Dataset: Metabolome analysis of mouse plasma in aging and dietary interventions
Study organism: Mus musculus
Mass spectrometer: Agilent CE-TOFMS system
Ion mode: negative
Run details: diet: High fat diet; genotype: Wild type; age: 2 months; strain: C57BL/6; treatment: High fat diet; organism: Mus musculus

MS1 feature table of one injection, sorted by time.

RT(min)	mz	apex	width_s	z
0.38	121.432	1.7e3	6	-
0.38	58.463	1.6e3	9	-
0.38	61.701	1.4e3	6	-
0.41	94.018	4.1e3	10	-
0.41	61.358	2.0e3	7	-
0.42	60.310	5.3e3	6	-
0.42	60.963	2.4e3	6	-
0.42	65.998	1.4e3	20	-
0.43	121.836	1.6e3	8	-
0.44	119.911	7.2e3	5	-
0.44	118.692	1.7e3	5	-
0.44	61.728	1.4e3	6	-
0.45	59.778	1.1e4	6	-
0.45	58.544	2.9e3	5	-
0.45	134.043	2.5e3	6	-
0.46	120.984	2.3e3	5	-
0.46	61.765	1.5e3	5	-
0.47	124.039	3.9e3	9	-
0.48	60.564	3.6e3	4	-
0.48	118.654	1.7e3	4	-
0.48	121.688	1.4e3	8	-
0.49	77.024	1.8e3	9	-
0.51	60.799	2.8e3	7	-
0.52	122.036	2.7e3	7	-
0.53	58.941	4.4e3	11	-
0.54	119.720	1.1e4	9	-
0.54	58.811	4.2e3	6	-
0.55	106.021	2.2e3	9	-
0.55	61.518	1.6e3	5	-
0.55	121.618	1.5e3	5	-
0.56	58.633	4.0e3	5	-
0.56	61.231	2.2e3	5	-
0.56	121.650	1.5e3	5	-
0.57	61.454	1.7e3	5	-
0.59	120.421	4.5e3	8	-
0.59	92.336	3.0e3	5	-
0.59	118.818	1.6e3	11	-
0.59	118.882	1.6e3	5	-
0.61	92.162	5.2e3	6	-
0.61	92.582	1.6e3	7	-
0.62	120.830	2.7e3	3	-
0.62	123.989	2.6e3	21	-
0.62	121.162	2.6e3	3	-
0.62	118.318	2.0e3	8	-
0.63	121.201	2.2e3	5	-
0.63	61.591	1.6e3	5	-
0.64	92.548	1.8e3	5	-
0.66	60.256	5.6e3	8	-
0.68	118.135	1.8e3	3	-
0.70	121.175	2.4e3	11	-
0.71	94.015	4.6e3	105	-
0.71	124.036	3.8e3	17	-
0.71	58.615	3.5e3	5	-
0.71	92.503	2.2e3	5	-
0.72	58.678	3.9e3	8	-
0.72	60.786	2.9e3	5	-
0.72	61.463	1.8e3	3	-
0.72	118.603	1.8e3	7	-
0.73	120.242	5.9e3	5	-
0.73	120.670	3.2e3	5	-
0.74	60.166	6.7e3	8	-
0.74	58.891	3.9e3	3	-
0.74	60.554	3.7e3	5	-
0.74	120.881	2.5e3	6	-
0.74	61.167	2.5e3	8	-
0.74	61.783	1.4e3	5	-
0.75	194.989	2.7e3	19	-
0.75	118.926	1.7e3	10	-
0.76	118.223	1.9e3	4	-
0.76	118.869	1.5e3	4	-
0.77	119.975	6.3e3	5	-
0.77	120.958	2.3e3	4	-
0.78	61.235	2.3e3	5	-
0.80	121.714	1.6e3	5	-
0.80	61.582	1.6e3	9	-
0.81	119.930	6.8e3	5	-
0.81	121.765	1.5e3	6	-
0.82	120.485	3.9e3	10	-
0.82	118.508	1.9e3	7	-
0.83	92.133	1.1e4	26	-
0.84	60.121	8.6e3	6	-
0.84	120.460	4.0e3	4	-
0.85	60.301	5.4e3	7	-
0.85	60.845	2.7e3	5	-
0.85	61.390	2.0e3	7	-
0.86	59.819	9.8e3	5	-
0.86	120.173	7.1e3	17	-
0.87	119.904	7.3e3	7	-
0.87	60.202	6.2e3	6	-
0.87	58.945	4.6e3	5	-
0.87	58.918	3.9e3	9	-
0.88	60.827	2.6e3	4	-
0.88	121.233	2.1e3	7	-
0.88	77.023	1.8e3	33	-
0.91	60.944	2.5e3	7	-
0.92	58.972	4.3e3	11	-
0.92	124.036	3.2e3	4	-
0.94	58.749	4.4e3	7	-
0.94	60.468	4.3e3	7	-
0.94	120.933	2.5e3	5	-
0.94	94.992	1.5e3	29	-
0.95	120.984	2.5e3	4	-
0.95	117.934	1.5e3	5	-
0.96	58.687	3.9e3	6	-
0.97	61.090	3.3e3	7	-
0.98	120.191	7.2e3	7	-
0.98	118.223	2.0e3	5	-
0.98	118.894	1.5e3	6	-
1.01	62.024	2.6e3	8	-
1.02	92.671	1.4e3	9	-
1.03	123.989	2.5e3	23	-
1.03	106.025	2.1e3	35	-
1.03	118.312	1.9e3	5	-
1.04	118.053	1.7e3	5	-
1.05	119.975	6.4e3	6	-
1.05	124.040	3.6e3	11	-
1.06	59.940	7.5e3	3	-
1.07	60.772	2.9e3	5	-
1.07	194.988	2.8e3	23	-
1.07	61.244	2.1e3	4	-
1.08	92.146	1.0e4	6	-
1.11	118.236	2.0e3	6	-
1.11	61.308	2.0e3	5	-
1.11	92.649	1.4e3	5	-
1.12	60.564	3.7e3	7	-
1.12	120.734	2.9e3	7	-
1.12	118.970	1.8e3	13	-
1.12	94.991	1.6e3	15	-
1.13	121.240	2.1e3	5	-
1.13	118.927	1.9e3	5	-
1.15	60.496	4.1e3	4	-
1.16	194.984	2.8e3	18	-
1.16	134.044	2.8e3	90	-
1.19	60.247	5.5e3	5	-
1.19	118.590	1.8e3	6	-
1.20	60.166	6.7e3	16	-
1.20	121.143	2.7e3	5	-
1.20	118.362	2.0e3	7	-
1.21	60.356	4.8e3	7	-
1.21	60.663	3.1e3	5	-
1.21	120.920	2.4e3	4	-
1.22	120.836	2.6e3	5	-
1.22	106.021	2.0e3	26	-
1.23	58.705	4.0e3	7	-
1.23	60.518	3.8e3	3	-
1.23	91.033	2.0e3	5	-
1.24	120.376	4.5e3	8	-
1.24	60.464	4.3e3	5	-
1.25	124.036	3.4e3	36	-
1.26	120.894	2.6e3	9	-
1.26	72.993	1.5e3	37	-
1.27	60.858	2.7e3	4	-
1.29	61.135	2.6e3	7	-
1.29	118.173	2.0e3	3	-
1.30	58.896	4.0e3	9	-
1.31	92.133	1.1e4	45	-
1.32	60.202	6.5e3	11	-
1.33	60.225	5.9e3	5	-
1.33	120.485	3.8e3	5	-
1.33	61.117	2.7e3	5	-
1.34	121.240	2.2e3	5	-
1.34	121.335	2.1e3	5	-
1.35	58.856	4.2e3	8	-
1.39	60.509	3.9e3	7	-
1.39	118.192	2.0e3	6	-
1.40	123.993	2.2e3	7	-
1.40	118.451	2.0e3	6	-
1.41	118.198	2.0e3	6	-
1.42	92.313	3.2e3	8	-
1.43	60.207	6.2e3	5	-
1.44	60.604	3.6e3	8	-
1.45	60.121	8.5e3	7	-
1.46	61.090	3.1e3	13	-
1.46	123.989	2.3e3	11	-
1.46	682.029	1.6e3	6	-
1.46	121.740	1.4e3	9	-
1.47	58.595	3.4e3	4	-
1.47	60.709	3.0e3	8	-
1.49	120.702	3.0e3	5	-
1.50	194.984	2.9e3	15	-
1.51	92.190	4.7e3	10	-
1.51	92.425	2.4e3	5	-
1.51	118.489	1.8e3	13	-
1.52	120.173	7.2e3	24	-
1.53	61.167	2.3e3	5	-
1.53	106.021	2.2e3	9	-
1.54	120.805	2.8e3	11	-
1.54	121.137	2.7e3	5	-
1.55	119.809	8.4e3	11	-
1.55	60.211	6.3e3	6	-
1.55	118.590	1.7e3	3	-
1.55	61.792	1.4e3	5	-
1.57	60.681	3.2e3	3	-
1.57	61.577	1.6e3	5	-
1.59	121.958	1.4e3	9	-
1.60	62.057	1.4e3	8	-
1.61	120.657	3.3e3	6	-
1.61	92.291	3.2e3	11	-
1.61	92.526	1.8e3	7	-
1.61	118.521	1.8e3	10	-
